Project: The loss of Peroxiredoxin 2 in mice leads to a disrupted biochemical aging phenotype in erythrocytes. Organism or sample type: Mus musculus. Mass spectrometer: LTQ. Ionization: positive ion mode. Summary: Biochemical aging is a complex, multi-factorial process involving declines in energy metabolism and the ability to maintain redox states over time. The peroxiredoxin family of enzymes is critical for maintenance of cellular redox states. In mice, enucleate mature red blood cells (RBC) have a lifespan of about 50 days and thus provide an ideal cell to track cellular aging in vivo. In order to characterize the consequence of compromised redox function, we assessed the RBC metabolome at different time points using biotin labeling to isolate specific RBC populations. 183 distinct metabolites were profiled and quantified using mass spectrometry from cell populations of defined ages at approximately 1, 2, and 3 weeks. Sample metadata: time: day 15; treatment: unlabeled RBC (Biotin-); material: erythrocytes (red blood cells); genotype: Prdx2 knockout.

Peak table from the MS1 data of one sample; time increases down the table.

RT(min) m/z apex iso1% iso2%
0.67 312.9 6.4e4 18 -
0.67 117.0 6.2e4 - -
0.67 383.4 4.9e4 - -
0.67 309.1 4.6e4 - -
0.67 307.0 4.0e4 - -
0.67 263.1 3.3e4 - -
0.67 320.0 2.5e4 - -
0.67 160.2 2.0e4 - -
0.67 311.9 1.9e4 - -
0.67 303.0 1.7e4 - -
0.68 397.0 9.1e4 15 -
0.68 268.1 6.7e4 - -
0.68 383.9 4.8e4 - -
0.68 258.2 4.4e4 - -
0.68 251.1 2.3e4 - -
0.68 273.0 1.6e4 - -
0.68 338.3 8.1e4 - -
0.68 187.3 6.7e4 - -
0.68 200.2 2.3e4 - -
0.68 334.1 1.6e4 - -
0.68 337.3 1.6e4 - -
0.68 360.0 1.3e4 29 -
0.69 193.2 6.7e4 - -
0.69 471.7 6.3e4 - -
0.69 219.2 6.2e4 - -
0.69 186.3 4.4e4 - -
0.69 355.2 3.5e4 - -
0.69 373.0 3.3e4 - -
0.69 370.8 2.3e4 - -
0.69 334.9 2.2e4 - -
0.69 247.3 1.7e4 - -
0.69 470.9 1.4e4 - -
0.69 302.6 1.3e4 - -
0.70 248.1 4.1e4 - -
0.70 173.1 3.4e4 - -
0.70 183.1 2.7e4 - -
0.70 121.2 5.6e4 - -
0.70 284.2 3.0e4 - -
0.70 345.3 1.7e4 - -
0.70 158.3 1.6e4 - -
0.71 130.3 2.7e4 - -
0.71 300.0 1.2e4 - -
0.72 346.0 2.4e4 - -
0.72 113.1 1.9e4 - -
0.72 249.1 1.1e4 - -
0.72 159.2 4.7e4 - -
0.73 447.0 1.1e4 - -
0.74 138.1 7.9e4 - -
0.74 323.1 3.6e4 - -
0.74 454.9 3.2e4 20 -
0.74 272.1 2.1e4 - -
0.74 454.3 1.2e4 - -
0.75 394.5 5.2e4 - -
0.75 179.1 1.3e4 - -
0.76 310.0 8.3e4 15 -
0.76 379.3 1.3e4 30 28
0.76 509.9 1.2e4 - -
0.76 255.1 1.6e4 - -
0.77 244.1 2.2e4 - -
0.78 345.0 2.0e4 - -
0.79 369.3 5.9e4 34 -
0.79 190.2 1.9e4 - -
0.79 263.1 1.5e4 - -
0.79 144.2 6.8e4 - -
0.79 268.1 3.8e4 - -
0.79 252.1 1.6e4 - -
0.79 686.1 1.1e4 35 11
0.80 296.2 1.3e4 - -
0.81 306.1 1.6e4 - -
0.82 346.0 1.1e4 - -
0.83 246.1 5.5e4 - -
0.83 324.3 4.6e4 - -
0.84 335.0 7.7e4 - -
0.84 430.9 5.9e4 12 8
0.84 175.2 2.9e4 - -
0.84 292.0 3.8e4 22 -
0.84 269.1 3.3e4 - -
0.84 308.9 3.0e4 - -
0.84 323.6 1.2e4 - -
0.85 330.0 1.7e4 - -
0.87 198.1 7.3e4 - -
0.87 336.1 2.3e4 - -
0.87 301.1 1.4e4 33 -
0.88 371.1 2.2e4 - -
0.89 313.0 1.6e4 - -
0.89 578.0 1.1e4 18 -
0.90 278.1 6.6e4 - -
0.90 279.1 3.8e4 24 -
0.90 245.1 3.7e4 - -
0.92 248.1 4.7e4 - -
0.92 249.1 3.7e4 23 -
0.96 277.1 1.3e4 - -
0.97 231.1 4.9e4 22 -
0.97 391.0 1.8e4 - -
0.97 194.1 1.1e4 - -
0.98 244.1 7.2e4 - -
0.98 146.2 2.1e4 - -
0.98 487.0 1.4e4 20 -
0.98 216.2 1.2e4 - -
0.99 162.1 4.8e4 - -
1.00 219.1 8.4e4 - -
1.00 484.3 3.6e4 29 9
1.00 224.0 1.6e4 - -
1.00 240.1 1.4e4 - -
1.00 274.0 1.3e4 - -
1.00 218.1 1.3e4 - -
1.01 133.1 3.9e4 - -
1.01 256.1 2.4e4 - -
1.02 186.1 4.6e4 - -
1.02 217.1 4.2e4 - -
1.02 178.0 1.7e4 - -
1.03 130.1 6.1e4 - -
1.03 526.9 3.9e4 - -
1.05 407.1 2.3e4 15 -
1.07 428.0 4.5e4 22 -
1.08 229.2 2.5e4 - -
1.08 535.2 1.9e4 - -
1.08 242.8 1.5e4 - -
1.08 337.1 1.3e4 - -
1.08 231.0 1.1e4 - -
1.09 563.8 5.4e4 38 -
1.09 230.0 3.8e4 - -
1.09 357.0 2.4e4 35 -
1.09 208.0 2.2e4 - -
1.09 192.1 2.1e4 - -
1.09 276.0 2.1e4 - -
1.09 283.1 1.4e4 - -
1.09 562.8 1.1e4 - -
1.10 256.2 4.5e4 28 -
1.10 158.2 3.6e4 - -
1.10 386.1 1.2e4 - -
1.10 226.1 4.8e4 - -
1.10 490.9 2.0e4 - -
1.10 411.4 1.1e4 - -
1.11 394.5 5.7e4 - -
1.11 279.9 4.6e4 27 -
1.11 221.8 2.7e4 - -
1.11 108.2 2.6e4 - -
1.11 247.1 2.5e4 - -
1.11 122.4 2.1e4 - -
1.11 109.1 1.8e4 - -
1.11 212.2 1.6e4 - -
1.12 570.8 1.4e4 - -
1.12 212.9 4.5e4 - -
1.12 157.2 3.8e4 - -
1.12 191.1 3.0e4 - -
1.12 321.9 2.8e4 - -
1.12 579.6 2.1e4 36 -
1.12 321.0 1.5e4 - -
1.12 322.9 1.3e4 - -
1.13 546.8 8.4e4 27 25
1.13 175.1 2.5e4 - -
1.13 302.0 1.7e4 - -
1.13 295.3 1.1e4 - -
1.14 303.0 3.7e4 - -
1.14 300.9 2.0e4 - -
1.14 265.2 1.1e4 - -
1.14 332.8 1.0e4 - -
1.15 229.2 5.6e4 - -
1.15 234.1 2.3e4 - -
1.15 138.9 2.1e4 - -
1.15 516.0 1.5e4 - -
1.16 614.1 7.1e4 - -
1.16 290.1 2.9e4 21 -
1.16 671.9 2.5e4 - -
1.16 251.1 6.3e4 - -
1.16 671.0 2.9e4 - -
1.16 113.2 2.6e4 - -
1.16 668.0 2.2e4 33 -
1.16 701.1 1.5e4 - -
1.16 977.9 1.3e4 - -
1.17 292.2 4.2e4 - -
1.17 516.9 2.1e4 - -
1.17 142.2 1.6e4 - -
1.17 734.9 1.2e4 - -
1.17 346.1 1.2e4 - -
1.18 259.0 3.0e4 - -
1.18 656.0 2.0e4 32 -
1.18 112.2 1.7e4 - -
1.18 289.0 1.3e4 - -
1.18 273.0 2.1e4 - -
1.18 177.3 1.1e4 - -
1.19 223.9 2.5e4 - -
1.19 526.9 2.4e4 - -
1.21 364.1 4.5e4 - -
1.21 428.1 3.1e4 - -
1.21 215.0 2.2e4 - -
1.21 744.0 1.5e4 36 -
1.21 207.3 1.1e4 - -
1.22 197.0 2.8e4 - -
1.23 349.0 6.5e4 15 -
1.23 412.0 1.7e4 - -
1.23 354.2 1.5e4 - -
1.23 109.2 1.0e4 - -
1.24 404.2 6.9e4 23 7
1.24 209.9 4.5e4 - -
1.26 248.2 7.2e4 20 -
1.26 394.5 4.2e4 - -
1.26 383.2 3.5e4 41 -
1.26 139.1 2.4e4 - -
1.26 247.1 1.6e4 - -
1.26 220.1 1.4e4 - -
1.26 218.1 1.3e4 - -
1.26 209.2 2.7e4 - -
1.26 193.1 1.8e4 - -
1.27 344.1 3.6e4 23 -
1.27 126.2 2.8e4 - -
1.27 165.0 1.8e4 - -
1.28 241.2 5.0e4 29 -
1.28 279.1 3.8e4 - -
1.28 121.1 3.2e4 - -
1.28 160.1 2.8e4 - -
1.28 117.1 1.6e4 - -
1.28 411.3 1.6e4 - -
1.28 291.1 1.5e4 - -
1.28 366.1 1.3e4 - -
1.29 166.1 3.7e4 - -
1.29 205.1 3.5e4 - -
1.29 234.1 2.8e4 - -
1.29 278.4 1.9e4 - -
1.29 179.1 1.5e4 - -
1.29 176.1 1.3e4 - -
1.29 233.1 1.3e4 - -
1.29 195.9 7.1e4 - -
1.29 276.1 3.2e4 25 -
1.30 360.2 8.8e4 18 -
1.30 129.1 8.3e4 - -
1.30 145.1 5.4e4 - -
1.30 138.3 4.5e4 - -
1.30 235.0 2.1e4 - -
1.30 191.1 1.2e4 - -
1.30 297.1 1.2e4 - -
1.31 278.8 6.0e4 - -
1.31 290.1 5.7e4 - -
1.31 470.1 4.5e4 24 12
1.31 556.2 3.0e4 20 11
1.31 213.0 1.9e4 - -
1.31 221.1 1.2e4 - -
1.31 275.1 1.1e4 - -
1.31 259.0 3.7e4 30 -
1.31 274.1 1.3e4 - -
1.31 258.2 1.2e4 - -
1.32 152.1 6.0e4 - -
1.32 168.1 5.3e4 - -
1.32 248.1 4.4e4 - -
1.32 424.2 3.5e4 - -
1.32 194.1 2.0e4 - -
1.32 161.1 1.9e4 - -
1.32 698.2 1.8e4 - -
1.32 190.1 1.7e4 - -
1.32 261.1 1.7e4 - -
1.32 230.1 1.3e4 - -
1.32 216.1 1.2e4 - -
1.32 228.1 1.0e4 - -
1.33 223.1 3.0e4 - -
1.33 162.1 2.3e4 - -
1.33 198.0 5.9e4 - -
1.33 424.1 2.4e4 - -
1.33 385.2 2.3e4 - -
1.33 278.3 2.1e4 - -
1.33 328.2 1.9e4 - -
1.33 314.9 1.7e4 - -
1.34 292.0 6.2e4 12 -
1.34 400.2 4.5e4 39 -
1.34 262.2 3.3e4 - -
1.34 371.9 3.2e4 - -
1.34 579.8 2.9e4 - -
1.34 336.8 2.5e4 - -
1.34 327.1 1.8e4 - -
1.34 710.6 1.1e4 - -
1.35 705.1 7.4e4 - -
1.35 371.0 5.9e4 - -
1.35 640.6 4.9e4 - -
1.35 921.8 4.3e4 - -
1.35 797.6 3.2e4 - -
1.35 245.9 2.6e4 - -
1.35 366.1 2.4e4 - -
1.35 367.2 1.7e4 - -
1.35 624.8 1.5e4 - -
1.35 338.1 1.3e4 - -
1.35 333.6 4.6e4 27 -
1.35 429.0 4.6e4 - -
1.35 397.1 4.5e4 - -
1.35 320.1 4.2e4 - -
1.35 355.1 4.0e4 15 -
1.35 704.4 3.6e4 - -
1.35 326.3 3.0e4 - -
1.35 245.0 2.5e4 - -
1.35 504.5 1.8e4 - -
1.35 373.1 1.5e4 - -
1.35 393.3 1.2e4 - -
1.35 409.2 1.1e4 - -
1.36 174.1 3.3e4 - -
1.36 503.8 1.8e4 - -
1.36 240.2 1.7e4 - -
1.36 666.1 1.3e4 - -
1.36 407.2 1.1e4 - -
1.36 387.1 1.1e4 - -
1.37 359.3 8.9e4 - -
1.37 314.2 4.3e4 - -
1.37 627.2 1.9e4 - -
1.37 347.2 1.7e4 - -
1.37 399.3 1.4e4 - -
1.38 280.1 1.7e4 - -
1.38 179.0 1.5e4 - -
1.38 344.1 1.0e4 38 -
1.39 209.2 2.5e4 - -
1.39 329.2 1.6e4 - -
1.39 256.1 1.2e4 - -
1.39 388.2 7.1e4 11 -
1.39 262.1 4.6e4 22 -
1.39 775.1 1.3e4 - -
1.40 164.0 5.4e4 - -
1.40 119.1 2.4e4 - -
1.40 223.0 1.6e4 - -
1.40 572.2 1.2e4 - -
1.41 394.4 5.3e4 - -
1.41 145.1 2.6e4 - -
1.41 226.1 2.1e4 - -
1.41 128.2 1.7e4 - -
1.41 160.1 1.4e4 - -
1.41 227.1 1.2e4 - -
1.41 222.1 1.2e4 - -
1.41 234.0 3.4e4 - -
1.41 205.1 3.2e4 - -
1.41 148.2 2.9e4 - -
1.41 328.1 2.9e4 - -
1.41 100.2 2.3e4 - -
1.41 276.1 1.3e4 - -
1.42 235.1 1.2e4 - -
1.43 366.2 2.9e4 - -
1.43 232.1 1.5e4 - -
1.43 288.1 1.2e4 - -
1.43 114.2 4.9e4 - -
1.43 176.1 2.5e4 - -
1.43 233.2 2.0e4 - -
1.45 268.1 4.3e4 - -
1.45 411.4 2.1e4 - -
1.45 199.0 3.9e4 - -
1.45 329.9 1.7e4 - -
1.47 200.1 2.0e4 - -
1.47 365.1 1.5e4 - -
1.48 177.1 9.2e4 - -
1.48 122.2 1.4e4 - -
1.48 168.1 6.3e4 - -
1.48 121.1 4.1e4 - -
1.48 336.1 1.1e4 - -
1.49 380.0 1.1e4 - -
1.49 366.1 1.1e4 - -
1.50 351.2 1.3e4 - -
1.51 157.2 4.1e4 - -
1.51 282.9 3.8e4 - -
1.51 267.1 2.9e4 - -
1.51 325.3 2.4e4 - -
1.51 285.0 1.9e4 - -
1.51 300.3 1.8e4 - -
1.51 108.2 1.7e4 - -
1.51 334.2 1.6e4 - -
1.51 392.0 1.5e4 - -
1.51 367.0 1.4e4 - -
1.51 109.3 1.3e4 - -
1.51 289.2 1.3e4 - -
1.51 615.2 1.2e4 - -
1.51 361.1 1.2e4 - -
1.51 528.2 2.7e4 - -
1.51 402.8 1.9e4 - -
1.51 247.9 1.8e4 - -
1.51 371.0 1.6e4 - -
1.51 305.1 1.5e4 - -
1.51 264.6 1.5e4 - -
1.51 315.0 1.4e4 - -
1.51 291.1 1.4e4 - -
1.51 321.9 1.4e4 - -
1.51 413.0 1.3e4 - -
1.51 309.0 1.2e4 - -
1.51 295.2 1.1e4 - -
1.52 265.9 5.0e4 - -
1.53 239.1 1.3e4 - -
1.53 312.8 1.2e4 - -
1.54 205.1 2.9e4 - -
1.56 278.4 1.3e4 - -
1.57 394.4 3.9e4 - -
1.57 466.1 2.3e4 29 -
1.60 391.0 2.1e4 - -
1.61 226.1 1.9e4 - -
1.62 162.1 2.1e4 - -
1.63 221.1 1.4e4 - -
1.64 323.2 8.8e4 - -
1.64 645.2 2.6e4 33 -
1.65 187.1 6.2e4 - -
1.65 336.9 4.9e4 20 13
1.65 411.3 2.8e4 - -
1.65 302.2 1.1e4 - -
1.66 352.1 3.5e4 14 -
1.66 173.1 3.3e4 - -
1.66 350.0 1.2e4 - -
1.68 100.2 8.3e4 - -
1.68 410.9 1.8e4 - -
1.68 255.1 1.2e4 - -
1.68 200.1 1.9e4 - -
